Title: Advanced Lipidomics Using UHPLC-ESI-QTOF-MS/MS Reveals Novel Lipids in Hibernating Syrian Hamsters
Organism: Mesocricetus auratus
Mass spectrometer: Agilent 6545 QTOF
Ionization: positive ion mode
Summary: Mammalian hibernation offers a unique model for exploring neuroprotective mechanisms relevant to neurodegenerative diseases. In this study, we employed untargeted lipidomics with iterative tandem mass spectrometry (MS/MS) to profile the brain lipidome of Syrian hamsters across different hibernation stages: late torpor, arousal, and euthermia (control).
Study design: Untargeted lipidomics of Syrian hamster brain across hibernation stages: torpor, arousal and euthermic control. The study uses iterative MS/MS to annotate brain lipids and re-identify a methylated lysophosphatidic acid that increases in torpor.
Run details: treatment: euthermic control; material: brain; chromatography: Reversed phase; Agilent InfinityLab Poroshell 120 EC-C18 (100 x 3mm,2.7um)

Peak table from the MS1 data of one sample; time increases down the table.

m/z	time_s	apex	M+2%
796.524	480	2.6e3	-
846.540	480	1.8e3	-
888.548	480	1.7e3	-
1498.083	480	1.3e3	45
760.487	480	1.3e3	-
915.543	480	9.7e2	-
892.483	480	9.6e2	-
822.540	480	9.4e2	-
824.478	480	7.8e2	-
766.577	480	6.9e2	-
706.538	481	4.0e3	-
858.600	481	3.4e3	-
862.554	481	3.2e3	19
577.519	481	1.9e3	-
826.475	481	1.7e3	-
865.528	481	1.7e3	-
912.569	481	1.4e3	-
711.494	481	1.1e3	-
775.577	481	9.9e2	-
778.476	481	9.6e2	-
938.563	481	8.5e2	-
754.571	481	7.8e2	-
926.509	481	7.6e2	-
599.502	481	7.5e2	-
505.387	482	2.2e3	-
972.434	482	1.7e3	-
852.622	482	1.7e3	-
1480.035	482	1.5e3	44
805.617	482	1.3e3	-
869.464	482	7.6e2	-
742.600	482	6.9e2	-
724.569	483	2.4e3	-
739.571	483	1.8e3	-
734.613	483	1.2e3	-
641.548	483	8.7e2	-
820.585	484	5.0e3	-
876.622	484	1.1e3	-
162.113	484	9.3e2	-
543.342	484	8.5e2	-
702.586	485	1.3e3	-
798.644	486	1.7e3	-
198.993	486	7.8e2	-
756.634	487	4.3e3	-
780.627	487	1.6e3	-
735.584	487	1.1e3	-
880.552	487	1.1e3	-
738.624	487	9.3e2	-
686.555	488	6.8e2	-
242.284	489	7.5e2	-
764.638	489	6.9e2	-
824.660	490	2.4e3	-
806.648	490	2.1e3	-
862.606	490	1.1e3	-
906.571	490	8.8e2	-
948.580	490	7.6e2	-
825.520	490	7.0e2	-
782.649	491	4.1e3	-
846.642	491	1.4e3	-
845.493	491	1.2e3	-
419.275	491	8.7e2	-
153.139	492	3.0e3	-
506.391	492	8.4e2	-
773.580	493	2.2e3	-
184.170	493	1.3e3	-
784.508	493	1.2e3	-
895.478	493	7.8e2	-
823.511	494	3.2e3	-
892.504	494	2.4e3	-
998.448	494	1.8e3	-
761.632	494	1.4e3	-
802.604	494	9.5e2	-
918.498	494	9.3e2	-
581.551	494	7.4e2	-
846.496	494	7.0e2	-
790.571	495	5.6e3	16
878.637	495	2.3e3	19
852.490	495	1.4e3	-
848.630	495	1.0e3	-
443.344	495	1.0e3	-
687.551	495	7.5e2	-
725.517	496	3.6e3	15
797.581	496	2.9e3	-
731.606	496	1.7e3	-
762.590	496	1.3e3	-
765.585	496	8.5e2	-
1532.066	496	7.9e2	-
286.232	496	7.8e2	-
334.222	496	6.9e2	-
239.149	497	3.0e3	-
756.553	497	1.0e3	-
814.606	497	8.4e2	-
445.372	497	8.1e2	-
327.381	497	7.2e2	-
800.519	497	6.9e2	-
435.266	498	1.1e3	-
445.379	498	1.0e3	-
339.290	498	8.3e2	-
772.636	498	7.8e2	-
736.569	498	7.5e2	-
713.563	498	7.1e2	-
778.538	499	2.6e3	-
126.111	499	1.7e3	-
732.608	499	1.0e3	-
226.134	499	9.6e2	-
714.583	499	8.3e2	-
490.291	499	8.1e2	-
130.086	499	7.4e2	-
608.572	500	2.0e3	-
694.619	500	7.7e2	-
157.170	501	1.6e3	-
213.009	501	1.1e3	-
579.535	502	2.2e3	-
190.942	502	1.9e3	-
230.957	502	1.0e3	-
148.954	502	7.8e2	-
164.925	502	7.7e2	-
629.550	503	1.6e3	-
774.645	503	1.3e3	-
630.555	503	1.2e3	-
152.107	503	7.4e2	-
106.966	504	1.3e3	-
400.292	504	8.1e2	-
268.998	504	7.2e2	-
128.954	505	4.2e3	-
188.968	505	1.0e3	-
851.561	505	8.7e2	-
285.335	505	7.8e2	-
258.181	505	6.9e2	-
449.338	506	2.4e3	-
822.642	506	7.9e2	-
157.139	506	7.2e2	-
796.584	507	5.7e3	-
764.521	507	2.2e3	-
399.317	507	1.2e3	-
287.208	507	1.1e3	-
790.540	508	4.6e3	-
792.551	508	2.2e3	-
800.660	508	1.9e3	-
850.558	508	1.8e3	-
817.596	508	1.2e3	-
655.565	508	1.0e3	-
743.604	508	9.9e2	-
716.552	508	9.7e2	-
504.310	508	6.9e2	-
692.559	509	2.1e3	-
178.128	509	9.7e2	-
114.110	509	8.3e2	-
477.368	509	7.5e2	-
285.229	510	3.2e3	-
932.586	510	1.0e3	-
309.227	510	9.3e2	-
846.601	510	9.1e2	-
828.622	511	3.8e3	-
816.590	511	2.2e3	-
852.622	511	1.8e3	-
854.637	511	1.8e3	-
906.669	511	1.6e3	-
800.591	511	1.1e3	-
790.655	511	9.7e2	-
752.660	511	9.0e2	-
172.115	511	7.8e2	-
720.595	511	7.5e2	-
808.665	512	4.4e3	17
786.655	512	1.6e3	-
786.492	512	1.3e3	-
877.469	512	1.2e3	-
384.295	512	1.0e3	-
669.576	512	6.9e2	-
443.305	513	5.9e3	11
457.321	513	3.7e3	-
980.438	513	2.5e3	-
834.481	513	2.1e3	-
198.185	513	1.5e3	-
832.490	513	1.1e3	-
888.623	513	1.0e3	-
790.603	513	9.3e2	-
890.481	513	9.3e2	-
1062.442	513	8.6e2	-
850.450	513	8.2e2	-
1561.990	513	7.3e2	-
409.321	514	6.3e3	10
429.289	514	5.4e3	-
874.494	514	4.8e3	19
830.566	514	4.2e3	-
429.373	514	2.5e3	-
437.352	514	2.2e3	-
1496.045	514	2.0e3	51
415.274	514	1.8e3	-
850.642	514	1.8e3	-
856.617	514	1.7e3	-
900.489	514	1.1e3	-
767.509	514	9.9e2	-
372.322	514	8.9e2	-
175.119	514	8.1e2	-
1540.009	514	6.9e2	-
423.336	515	5.1e3	-
972.491	515	1.0e3	-
456.285	515	9.1e2	-
699.516	515	8.4e2	-
800.521	516	2.3e3	-
